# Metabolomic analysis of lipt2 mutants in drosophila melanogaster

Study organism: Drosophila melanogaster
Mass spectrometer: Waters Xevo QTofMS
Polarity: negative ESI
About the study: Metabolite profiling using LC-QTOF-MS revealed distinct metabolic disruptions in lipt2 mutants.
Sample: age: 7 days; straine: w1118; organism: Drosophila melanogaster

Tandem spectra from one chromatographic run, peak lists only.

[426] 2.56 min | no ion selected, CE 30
ABUNDANT: 75.009 78.959 96.970 129.019 195.049 | LESS ABUNDANT: 71.015 85.029 87.009 99.009 176.935 194.947 196.055 232.904 292.925 330.883 390.902 399.090 | LOW ABUNDANCE: 59.016 177.043 398.091 488.874 526.842

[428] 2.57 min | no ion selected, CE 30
ABUNDANT: 75.009 78.959 96.969 195.052 | LESS ABUNDANT: 71.014 85.030 87.009 99.007 129.020 158.923 176.936 194.945 196.051 232.903 292.923 330.879 390.900 399.097 | LOW ABUNDANCE: 488.879

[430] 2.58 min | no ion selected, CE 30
ABUNDANT: 75.010 78.960 96.970 195.049 | LESS ABUNDANT: 87.010 99.009 129.019 176.935 194.945 232.902 292.922 330.882 390.901 399.095 428.862 488.870 | LOW ABUNDANCE: 85.029 158.924 586.849

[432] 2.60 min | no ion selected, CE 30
ABUNDANT: 75.009 78.960 96.970 195.050 | LESS ABUNDANT: 71.015 85.029 87.008 99.008 129.019 176.936 194.947 232.901 292.926 330.878 399.098 | LOW ABUNDANCE: 59.015 158.923 216.929 390.899 398.096

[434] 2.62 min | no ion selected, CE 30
ABUNDANT: 75.010 78.960 96.971 195.052 | LESS ABUNDANT: 59.016 71.015 72.996 85.029 87.009 99.009 129.018 158.924 176.934 194.946 232.899 292.931 330.880 398.100 399.095 428.859 | LOW ABUNDANCE: 159.029 177.036

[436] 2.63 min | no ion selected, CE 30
ABUNDANT: 75.009 78.960 96.970 129.020 195.050 | LESS ABUNDANT: 71.013 85.031 87.012 99.009 176.935 194.948 196.061 232.904 399.100 | LOW ABUNDANCE: 89.024 193.033 330.885

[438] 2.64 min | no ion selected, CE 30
ABUNDANT: 75.009 78.959 96.970 129.018 195.050 | LESS ABUNDANT: 59.015 71.014 72.993 85.033 87.009 99.006 112.988 159.028 176.931 193.033 194.945 196.055 232.897 350.823 | LOW ABUNDANCE: 89.027 101.022 158.926 177.034 399.086

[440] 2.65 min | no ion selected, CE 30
ABUNDANT: 75.010 78.960 96.969 129.019 195.051 | LESS ABUNDANT: 59.018 71.015 85.028 87.008 99.010 101.020 112.989 176.929 177.037 193.029 194.949 196.052 232.903 | LOW ABUNDANCE: 72.993 198.921

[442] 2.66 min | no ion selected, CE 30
ABUNDANT: 75.009 78.960 96.969 99.007 129.021 195.052 | LESS ABUNDANT: 59.016 71.016 72.994 85.031 87.009 196.055 | LOW ABUNDANCE: 76.015 89.017 111.009 176.944 194.946 232.903 357.105 399.122

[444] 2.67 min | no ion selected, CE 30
ABUNDANT: 75.010 78.960 96.969 129.018 195.050 | LESS ABUNDANT: 59.017 71.015 85.028 87.010 99.010 112.990 196.056 232.905 | LOW ABUNDANCE: 73.001 89.026 177.038 330.878

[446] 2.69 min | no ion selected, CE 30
ABUNDANT: 75.010 78.960 96.970 99.009 129.019 195.050 | LESS ABUNDANT: 59.017 71.011 85.029 87.007 89.027 101.023 112.987 194.939 196.061 232.899 | LOW ABUNDANCE: 110.899 154.929 158.924 159.034 173.032 176.927 177.037 197.046

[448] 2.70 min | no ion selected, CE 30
ABUNDANT: 75.009 78.960 96.969 129.019 195.051 | LESS ABUNDANT: 59.014 70.949 71.017 72.947 72.994 85.028 87.007 89.027 99.005 110.905 112.987 118.921 173.014 176.926 193.040 196.049 232.901 | LOW ABUNDANCE: 177.036 194.943 293.041
